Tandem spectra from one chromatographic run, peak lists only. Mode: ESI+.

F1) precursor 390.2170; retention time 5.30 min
**tall (above 33% of base peak)** 121.0618, 139.0822, 155.0688, 155.0961, 157.0803, 199.0020, 209.1186, 235.0783, 245.1498, 251.0809, 253.1412, 276.0991, 304.8887, 339.7193, 340.0789, 350.1796, 353.0494, 375.2874, 387.1714, 387.7262, 388.1535, 388.2241

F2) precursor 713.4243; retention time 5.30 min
**tall (above 33% of base peak)** 261.1418, 270.9742, 283.0739, 357.1569, 371.1734, 400.0692, 442.2968, 473.3615, 483.2198, 568.3977, 581.2761, 603.7435, 613.1789, 635.2101, 668.6642, 674.3734, 681.8830, 682.3040, 693.4061, 709.4866, 710.1822, 711.3813

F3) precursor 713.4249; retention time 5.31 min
**tall (above 33% of base peak)** 199.1112, 213.1299, 285.2542, 331.9287, 345.1509, 354.2952, 401.1481, 406.2986, 410.9129, 498.3413, 510.8903, 581.2320, 651.2040, 653.8985, 670.0844, 676.2756, 692.4555, 696.6318, 709.4826, 710.4923, 711.2794, 711.5138

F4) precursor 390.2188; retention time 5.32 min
**tall (above 33% of base peak)** 96.0561, 131.0022, 160.0547, 165.0891, 210.9217, 232.1244, 234.1238, 236.9399, 257.0760, 265.1575, 273.0746, 305.1420, 331.2112, 349.9594, 362.1034, 368.9026, 371.2265, 382.1808, 387.2170, 387.3495, 387.7286, 388.2280

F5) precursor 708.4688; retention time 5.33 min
**medium (8-33%)** 134.0878, 147.0808, 165.0864, 166.0889, 233.1935, 234.1916, 277.2184, 278.2230, 321.2449, 397.2352, 441.2753, 553.2023, 636.0919, 645.8062, 651.5948, 661.9639, 673.9897, 693.4857, 705.8173
**tall (above 33% of base peak)** 133.0857, 691.4642, 692.4583

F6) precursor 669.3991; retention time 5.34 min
**medium (8-33%)** 111.0471, 184.1055, 244.1579, 266.1760, 287.1462, 295.1672, 413.2033, 432.7382, 536.1683, 536.6174, 555.8877, 558.1987, 575.1841, 639.3286, 640.2418
**tall (above 33% of base peak)** 271.1524, 357.1500, 539.2280, 583.2487, 665.4568, 667.2399, 667.4731

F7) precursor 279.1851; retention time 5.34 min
**tall (above 33% of base peak)** 92.0551, 95.0872, 121.1032, 123.1110, 135.0789, 149.0998, 155.1107, 156.1385, 162.9734, 163.1107, 167.1025, 168.1151, 175.1440, 179.1567, 195.1428, 196.9155, 207.0262, 241.1832, 244.2185, 245.1151, 248.1091, 261.2281

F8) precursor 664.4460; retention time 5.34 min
**medium (8-33%)** 133.0878, 147.0848, 150.0662, 150.0979, 159.1119, 221.1326, 277.2139, 297.1811, 321.2503, 334.1732, 393.2194, 527.0847, 539.2322, 577.3375, 661.2676
**tall (above 33% of base peak)** 121.0637, 165.0907, 166.1032, 233.1887, 407.1710, 647.4343, 648.4413

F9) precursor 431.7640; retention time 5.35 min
**medium (8-33%)** 162.1412, 231.1338, 305.2079, 348.1819, 348.9696, 363.1447, 369.1548, 374.1578, 413.2948
**tall (above 33% of base peak)** 133.0832, 152.0376, 163.0726, 191.0614, 260.1259, 270.1553, 280.1211, 313.1640, 315.1763, 326.2710, 327.2748, 340.6951, 374.2040

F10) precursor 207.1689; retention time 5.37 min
**medium (8-33%)** 93.0719, 97.0712, 105.0687, 106.0739, 107.0856, 109.1012, 111.0807, 119.0854, 121.1012, 123.0184, 133.0993, 137.0965, 145.1076, 147.1143, 161.1312, 163.1475, 166.0931, 175.1678, 187.1479, 190.1678, 193.0584
**tall (above 33% of base peak)** 189.1645

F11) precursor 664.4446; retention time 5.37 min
**medium (8-33%)** 121.0647, 149.0993, 165.0929, 177.1107, 221.1427, 232.0941, 237.1422, 253.1400, 265.1576, 331.1895, 407.1847, 409.3773, 435.2302, 551.3131, 615.3829, 648.4388
**tall (above 33% of base peak)** 133.0847, 147.0833, 233.1894, 277.2152, 301.1735, 647.4344

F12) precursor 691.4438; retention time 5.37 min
**medium (8-33%)** 156.9554, 165.0987, 178.1206, 191.1119, 193.1192, 537.2634, 579.3479
**tall (above 33% of base peak)** 106.0749, 121.0653, 133.0850, 147.0808, 175.0976, 177.1130, 221.1334, 233.1908, 259.2082, 277.2161, 297.1847, 303.2313, 353.2132, 441.2697, 625.3895

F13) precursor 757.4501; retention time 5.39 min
**medium (8-33%)** 194.1300, 234.1895, 261.1928, 277.2209, 278.2159, 301.1711, 387.0832, 480.8770, 523.2538, 594.7880, 726.0955
**tall (above 33% of base peak)** 753.5203, 754.5229, 755.5215

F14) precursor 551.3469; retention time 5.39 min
**short (below 8%)** 190.1273, 269.1367, 279.1948, 280.1954, 315.1782, 332.1777, 505.3425, 519.3347
**medium (8-33%)** 251.1315, 264.1319, 282.1450, 283.1595, 296.1588, 299.1522, 300.1590, 301.1738, 314.1722, 331.1777
**tall (above 33% of base peak)** 263.1317, 281.1422, 295.1591, 313.1690

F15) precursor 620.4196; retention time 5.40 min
**medium (8-33%)** 113.0633, 121.0632, 133.0842, 147.0812, 147.0993, 177.1122, 234.1898, 253.1566, 266.1696, 278.2181, 315.1905, 365.2706, 403.1716, 491.2921, 493.3014, 519.9720, 567.2482, 605.4250
**tall (above 33% of base peak)** 233.1900, 277.2182, 603.4106, 604.4123

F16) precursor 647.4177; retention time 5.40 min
**medium (8-33%)** 121.0616, 147.0791, 165.0938, 221.1770, 253.1428, 255.1555, 266.1609, 309.1894, 344.2161, 366.2812, 403.2315, 536.3124, 559.3774, 629.4188, 645.3409
**tall (above 33% of base peak)** 133.0865, 177.1138, 233.1910, 277.2170, 278.2178, 321.2444, 353.2131

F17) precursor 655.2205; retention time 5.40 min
**medium (8-33%)** 495.2397, 506.2333, 507.2687, 519.1824, 521.2162, 524.2141, 524.2277, 526.2212, 539.2243, 540.2292, 554.2120, 565.3358, 570.2414, 595.2159, 608.2422, 640.2097
**tall (above 33% of base peak)** 523.1921, 525.2247, 551.2308, 553.2053, 568.2321, 569.2323

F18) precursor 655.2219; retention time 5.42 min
**medium (8-33%)** 399.1796, 490.2193, 497.2208, 505.2216, 506.2286, 510.2225, 524.2052, 524.2429, 533.2068, 534.2275, 541.2440, 551.2227, 552.2319, 570.2427, 580.1944
**tall (above 33% of base peak)** 523.2036, 539.2293, 540.2303, 553.2068, 554.2172, 568.2299, 569.2302

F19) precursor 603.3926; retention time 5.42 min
**medium (8-33%)** 89.0630, 121.0656, 147.0810, 159.1163, 221.1406, 278.2204, 288.1592, 303.2323, 309.1878, 321.2431, 397.2462, 403.2367, 447.2593, 463.7074, 471.3329
**tall (above 33% of base peak)** 133.0867, 165.0888, 177.1125, 211.1295, 233.1905, 277.2156, 491.2879

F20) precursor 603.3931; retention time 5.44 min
**medium (8-33%)** 119.0490, 121.0638, 131.0709, 147.0834, 149.0958, 165.0896, 175.0967, 279.1530, 297.1632, 492.2875, 560.3822
**tall (above 33% of base peak)** 133.0858, 177.1114, 221.1385, 233.1912, 277.2155, 278.2184, 309.1862, 321.2404, 322.2466, 448.2652, 491.2874

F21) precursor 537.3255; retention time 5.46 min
**short (below 8%)** 281.1995
**medium (8-33%)** 280.1972
**tall (above 33% of base peak)** 279.1945

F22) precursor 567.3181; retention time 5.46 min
**medium (8-33%)** 151.0212, 178.9788, 193.0657, 205.0782, 207.0795, 211.0463, 217.0178, 278.0999, 279.1941, 280.1951, 295.1188, 311.1245, 331.1510, 342.1502, 534.2925
**tall (above 33% of base peak)** 165.0356, 231.0831, 279.1042, 297.1140, 298.1151, 329.1390, 535.3069

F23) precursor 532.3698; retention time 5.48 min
**short (below 8%)** 133.0875, 233.1908, 301.1819, 321.2416, 403.2354, 404.2415, 516.3606, 517.3625
**medium (8-33%)** 280.1972, 515.3583
**tall (above 33% of base peak)** 279.1938

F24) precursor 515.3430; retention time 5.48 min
**medium (8-33%)** 150.0666, 163.1086, 165.0867, 175.0961, 177.1140, 209.1185, 221.1379, 253.1461, 265.1622, 298.1845, 316.1837, 321.2473, 322.2438, 337.2773, 425.2893, 471.3175
**tall (above 33% of base peak)** 121.0655, 133.0867, 233.1902, 277.2166, 403.2323, 404.2324

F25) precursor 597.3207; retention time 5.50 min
**tall (above 33% of base peak)** 145.8400, 223.1323, 235.9978, 255.1497, 271.1677, 279.1884, 280.1921, 287.0964, 295.1686, 309.0838, 367.2463, 378.2622, 383.0732, 461.2556, 478.2065, 491.3343, 515.3320, 531.3118, 560.3511, 562.3458, 577.1429, 595.2358

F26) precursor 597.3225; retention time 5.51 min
**tall (above 33% of base peak)** 133.0857, 145.0262, 251.0871, 255.0032, 277.0919, 297.1712, 321.1833, 343.1207, 346.2095, 350.9993, 375.1754, 415.1805, 428.6622, 434.3052, 439.1588, 500.1161, 537.2684, 552.3702, 553.2977, 554.2962, 555.3537, 595.3734

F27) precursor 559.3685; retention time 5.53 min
**medium (8-33%)** 121.0635, 149.0949, 159.1176, 163.1146, 165.0901, 166.0933, 221.1402, 265.1643, 288.9214, 315.1775, 321.2421, 322.2389, 353.2244, 389.9818, 393.0968, 493.3120, 499.1098
**tall (above 33% of base peak)** 133.0856, 177.1101, 233.1872, 277.2169, 447.2596

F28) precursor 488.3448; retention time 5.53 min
**short (below 8%)** 149.0925, 150.0683, 233.2801, 265.1587, 278.2261, 381.1852, 401.1677, 425.2236
**medium (8-33%)** 121.0651, 133.0846, 165.0912, 177.1079, 233.1891, 277.2119, 279.1872, 313.2756, 315.1761, 321.2384, 360.2155
**tall (above 33% of base peak)** 359.2057, 471.3306, 472.3335

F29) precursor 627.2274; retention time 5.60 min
**medium (8-33%)** 230.1244, 288.9196, 302.1871, 399.7024, 439.2584, 451.2180, 477.1861, 493.1744, 501.8082, 518.1854, 540.2392, 549.1970, 550.2144, 559.1678, 568.2234, 577.1971, 578.2164, 587.6791, 607.7491, 609.2490, 610.2337
**tall (above 33% of base peak)** 625.3926

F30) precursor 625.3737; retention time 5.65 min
**tall (above 33% of base peak)** 101.8540, 133.0855, 164.0755, 244.1284, 246.1069, 260.1966, 268.0430, 271.1048, 297.1914, 298.1666, 301.1853, 303.1928, 509.2361, 525.2358, 539.2162, 553.3147, 561.2075, 569.0801, 601.2510, 614.2723, 621.9316, 623.1780

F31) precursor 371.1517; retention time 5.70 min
**tall (above 33% of base peak)** 161.1343, 173.1324, 189.1544, 201.0707, 220.1129, 223.0041, 235.1360, 251.2509, 291.1854, 293.2183, 294.1016, 311.2072, 313.1376, 313.1658, 328.2083, 330.1147, 338.2690, 345.2065, 346.1390, 346.1945, 353.2921, 355.0600

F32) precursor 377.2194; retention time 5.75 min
**tall (above 33% of base peak)** 105.0649, 184.1166, 278.1034, 281.1318, 281.1718, 291.0891, 311.1127, 317.9139, 358.3229, 366.0798, 374.6976, 375.2413

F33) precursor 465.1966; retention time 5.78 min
**short (below 8%)** 95.0814, 112.0793, 140.8385, 177.0986, 214.9205, 244.9501, 270.9640, 287.0958, 324.2981, 379.1599, 398.3588, 400.2279, 401.1655, 421.2076, 424.2069, 425.2118, 455.2476, 458.1512
**medium (8-33%)** 292.2629, 353.2886, 365.1432
**tall (above 33% of base peak)** 352.2839

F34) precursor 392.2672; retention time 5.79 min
**medium (8-33%)** 149.0295, 152.0697, 182.1558, 208.0901, 266.1503, 280.2047, 283.1373, 318.2154, 327.2248, 329.1609, 335.1456, 346.1132, 350.1883, 360.2654, 368.1998, 372.1822, 373.0619, 382.4302
**tall (above 33% of base peak)** 175.0994, 231.1280, 349.1781, 370.2075

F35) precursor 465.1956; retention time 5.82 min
**short (below 8%)** 129.0712, 153.0727, 177.1066, 186.1067, 207.1711, 249.7546, 295.0137, 325.3160, 365.1359, 370.1615, 383.1530, 384.1508, 400.2083, 401.1707, 402.1815, 425.1814, 437.1831
**medium (8-33%)** 292.2604, 324.2907, 353.2874, 419.1744
**tall (above 33% of base peak)** 352.2849

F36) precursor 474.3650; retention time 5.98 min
**medium (8-33%)** 146.0656, 165.0916, 177.0958, 178.0134, 189.0941, 278.8967, 313.2691, 324.1572, 325.2438, 326.2337, 329.1714, 387.1613, 440.1222, 441.2646, 445.3189, 456.3639, 457.3347, 459.2748, 472.2052, 472.2673
**tall (above 33% of base peak)** 236.1488, 383.2757

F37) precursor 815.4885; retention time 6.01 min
**tall (above 33% of base peak)** 131.0704, 135.0052, 157.0949, 181.1256, 226.9482, 297.1296, 305.1523, 314.2759, 437.2293, 515.3055, 550.1544, 568.2399, 639.3839, 643.9917, 676.9223, 707.7590, 722.7365, 742.7444, 749.0167, 795.0754, 811.5651, 812.5626

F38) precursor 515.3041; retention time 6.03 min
**tall (above 33% of base peak)** 159.1195, 165.0865, 173.0773, 268.1897, 288.9500, 300.1184, 311.2000, 339.2310, 352.0511, 395.1783, 396.1651, 397.1957, 409.8727, 427.2126, 455.2428, 457.3050, 485.2750, 485.3036, 493.2617, 493.7624, 505.3185, 512.8038

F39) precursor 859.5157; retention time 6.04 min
**tall (above 33% of base peak)** 175.0282, 219.0157, 245.0746, 257.0633, 286.1826, 289.1869, 301.2158, 315.8657, 371.1536, 391.1463, 398.9984, 401.2557, 427.2249, 488.2456, 515.2983, 515.3289, 619.2693, 672.1878, 765.1932, 779.0349, 811.4444, 855.5983

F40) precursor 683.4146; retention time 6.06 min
**medium (8-33%)** 179.2211, 226.9595, 336.1665, 393.2277, 429.1938, 510.2239, 516.3436, 536.8578, 566.2189, 585.4913, 596.2298, 617.9036, 623.2333, 662.4335
**tall (above 33% of base peak)** 371.1620, 375.7614, 538.1451, 549.2137, 565.2075, 598.2391, 599.2398, 679.4826

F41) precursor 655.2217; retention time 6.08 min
**medium (8-33%)** 208.0785, 231.1006, 236.9736, 327.1957, 349.9518, 371.1842, 426.8383, 443.1671, 455.2856, 491.2096, 509.2174, 524.2415, 549.2587, 551.2216, 567.2727, 569.2350, 573.1895, 581.1965, 611.3655
**tall (above 33% of base peak)** 510.2313, 519.2075, 568.2326

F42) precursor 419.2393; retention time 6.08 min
**tall (above 33% of base peak)** 151.1017, 193.0887, 210.1131, 220.1039, 229.0328, 230.9160, 239.1291, 269.0998, 345.1952, 366.1592, 372.8732, 412.6777, 416.7456, 416.7874, 417.2630

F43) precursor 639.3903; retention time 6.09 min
**tall (above 33% of base peak)** 111.0408, 140.1496, 142.0645, 200.9492, 214.1130, 244.1252, 274.1298, 281.1547, 294.9450, 305.1176, 311.1859, 325.2367, 357.2043, 421.2238, 436.8092, 537.2355, 546.2637, 564.0588, 597.2415, 598.8914, 636.3979, 637.1265

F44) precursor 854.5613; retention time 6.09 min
**tall (above 33% of base peak)** 127.0417, 133.0878, 137.0172, 178.1143, 183.9840, 188.0092, 217.0849, 243.1871, 247.2064, 248.2101, 291.2584, 299.1847, 333.1081, 760.8007, 773.2740, 774.3813, 790.9340, 792.5804, 803.1602, 806.2257, 815.8098, 851.3179

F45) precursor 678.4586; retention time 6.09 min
**medium (8-33%)** 133.0930, 147.0813, 167.1080, 185.0465, 211.0288, 247.2057, 300.9119, 335.2109, 361.1609, 399.2728, 441.0329, 486.8657, 545.0596, 546.1334, 591.8404, 605.7539, 611.1146, 611.3803, 661.4506, 674.0208, 675.7994
**tall (above 33% of base peak)** 678.4661

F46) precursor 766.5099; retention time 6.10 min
**tall (above 33% of base peak)** 127.0439, 133.0878, 140.9542, 147.0776, 176.1146, 220.9284, 247.2166, 265.1704, 271.1376, 288.9303, 293.2317, 321.1329, 400.8969, 439.3376, 535.9815, 537.0925, 643.3557, 671.3882, 679.8616, 697.3357, 709.0252, 710.1915

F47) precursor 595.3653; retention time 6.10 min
**tall (above 33% of base peak)** 155.0636, 184.0731, 193.1274, 220.8870, 220.9343, 227.1422, 230.1183, 258.9141, 259.1255, 265.1899, 269.0900, 277.2109, 338.2750, 347.1652, 365.1393, 373.1615, 412.1886, 437.8872, 504.2364, 513.1013, 591.4096, 593.2273

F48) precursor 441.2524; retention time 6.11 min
**tall (above 33% of base peak)** 127.1494, 131.0773, 133.0832, 141.0464, 157.0850, 215.1685, 245.2273, 248.1405, 253.1281, 254.1360, 276.1515, 311.2000, 371.1656, 372.1692, 378.2226, 379.1598, 380.1719, 381.1854, 437.9038, 438.2585, 438.7756, 439.2372

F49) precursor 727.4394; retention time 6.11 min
**tall (above 33% of base peak)** 170.0898, 214.1480, 247.0414, 259.1864, 334.2314, 375.2559, 377.1744, 385.1200, 410.8644, 450.6855, 491.1214, 503.2046, 595.8901, 598.2487, 636.8251, 641.3532, 664.3471, 671.1871, 702.4587, 723.5296, 724.5121, 725.4725

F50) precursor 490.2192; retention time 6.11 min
**tall (above 33% of base peak)** 133.0603, 162.0283, 190.9074, 281.1080, 287.0991, 319.1708, 327.7323, 365.1489, 365.1926, 383.1548, 386.1489, 393.1939, 401.1658, 404.3632, 419.1768, 423.2317, 424.1813, 424.2477, 433.2394, 463.0557, 463.2784, 471.2444

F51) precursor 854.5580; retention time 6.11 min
**tall (above 33% of base peak)** 133.1016, 158.9638, 168.1254, 179.1091, 191.1109, 226.9444, 243.1157, 246.1912, 247.2050, 291.2358, 301.1212, 371.1709, 385.2137, 395.0725, 440.8741, 614.9877, 721.8858, 787.1046, 835.2974, 837.4788, 837.5491, 843.3348

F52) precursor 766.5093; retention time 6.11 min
**tall (above 33% of base peak)** 133.0878, 136.0777, 147.0824, 158.9613, 165.0942, 177.1091, 226.9490, 247.2117, 248.2097, 314.2231, 330.7042, 352.1855, 371.9284, 380.2146, 454.1440, 459.2946, 525.1356, 630.8726, 703.1129, 727.4259, 749.5093, 754.4955

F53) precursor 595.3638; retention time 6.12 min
**tall (above 33% of base peak)** 155.0633, 203.1870, 214.1159, 229.8859, 239.1261, 242.0370, 263.2327, 315.1728, 319.2242, 320.8192, 331.1604, 347.1800, 373.8885, 389.0826, 419.7587, 435.7695, 510.2876, 513.2455, 523.2902, 533.1240, 533.9377, 538.6526

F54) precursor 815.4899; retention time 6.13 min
**tall (above 33% of base peak)** 226.1265, 226.9502, 247.2071, 248.2049, 273.1237, 327.2496, 404.2310, 439.1415, 446.8909, 513.7325, 556.7232, 573.1750, 605.4550, 648.7581, 651.5339, 729.3923, 739.5261, 768.4114, 786.2448, 811.5491, 812.5510, 813.3824

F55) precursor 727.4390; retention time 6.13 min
**tall (above 33% of base peak)** 121.0659, 125.0219, 199.0887, 247.2008, 248.2157, 249.2033, 277.9469, 291.2482, 340.1906, 345.1988, 392.1939, 419.2246, 433.2351, 496.2507, 507.2753, 510.3099, 568.1161, 602.3298, 637.4478, 641.3483, 724.4962, 725.4678

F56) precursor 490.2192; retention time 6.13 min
**medium (8-33%)** 121.0681, 133.0488, 174.0973, 224.0930, 245.1555, 298.8130, 301.1417, 369.1418, 401.2356, 403.1826, 422.2455, 424.9119, 471.7814
**tall (above 33% of base peak)** 365.1490, 383.1591, 401.1691, 402.1710, 419.1752, 431.1292, 434.7899, 442.2038, 487.8014

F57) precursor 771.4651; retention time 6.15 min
**medium (8-33%)** 111.0451, 133.0810, 149.1048, 191.1110, 307.2315, 331.2620, 375.2098, 551.2944, 590.0265, 607.4158, 634.8782, 688.1588, 705.4318, 713.2607, 719.3489, 764.2359, 765.2301
**tall (above 33% of base peak)** 178.1171, 226.9515, 767.5334, 768.5333, 769.5459

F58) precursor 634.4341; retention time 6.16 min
**tall (above 33% of base peak)** 171.0984, 175.1019, 200.1038, 209.1249, 247.2028, 254.1456, 272.0167, 285.2442, 286.2501, 291.2314, 301.1986, 371.1720, 441.2756, 445.2352, 449.1450, 491.2877, 513.1466, 567.8799, 606.7637, 617.4286, 618.4218, 631.3478

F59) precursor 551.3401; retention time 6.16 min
**tall (above 33% of base peak)** 142.0646, 170.0847, 199.0944, 215.0927, 247.2135, 254.1393, 257.1400, 307.0153, 360.2539, 362.2285, 365.1450, 431.2204, 434.9230, 443.7624, 451.2098, 480.2488, 493.1879, 493.2277, 494.3775, 517.3207, 534.4025, 549.2920

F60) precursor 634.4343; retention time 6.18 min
**tall (above 33% of base peak)** 133.0926, 140.1427, 158.9540, 175.0970, 177.1104, 179.2052, 245.1434, 247.2077, 248.2070, 253.1474, 254.0665, 335.2456, 407.3426, 447.2072, 511.3587, 512.3628, 538.9719, 549.2546, 568.4733, 612.2720, 615.3981, 618.4359

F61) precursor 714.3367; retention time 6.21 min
**tall (above 33% of base peak)** 201.0762, 203.0310, 216.9237, 226.9533, 245.1214, 328.9405, 335.1162, 339.1908, 380.2069, 419.1026, 419.1963, 431.0427, 475.7496, 484.8786, 515.1953, 561.1463, 579.2042, 633.7904, 637.1166, 644.2850, 645.7963, 670.3369

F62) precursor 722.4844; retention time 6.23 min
**medium (8-33%)** 63.9505, 121.0686, 177.1121, 209.1192, 221.1410, 248.2175, 259.1233, 264.1702, 265.1628, 289.2480, 291.2304, 292.2330, 307.9751, 375.2292, 419.1802, 612.8038, 668.3806, 707.4908, 719.4981
**tall (above 33% of base peak)** 247.2032, 705.4777, 706.4828

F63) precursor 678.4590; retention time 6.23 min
**medium (8-33%)** 129.0709, 148.0811, 194.1245, 221.1414, 273.2195, 285.1334, 446.1891, 641.3184, 651.6412, 666.4166
**tall (above 33% of base peak)** 121.0595, 133.0865, 135.0853, 193.1221, 226.9475, 247.2040, 248.2052, 291.2301, 309.1917, 419.2210, 661.4534, 662.4548

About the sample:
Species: Cyanobacteria
Acquired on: maXis
Preparation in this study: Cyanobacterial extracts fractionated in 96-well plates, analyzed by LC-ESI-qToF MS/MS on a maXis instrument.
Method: LC-ESI-qToF MS/MS, maXis
Dataset: Cyanobacteria
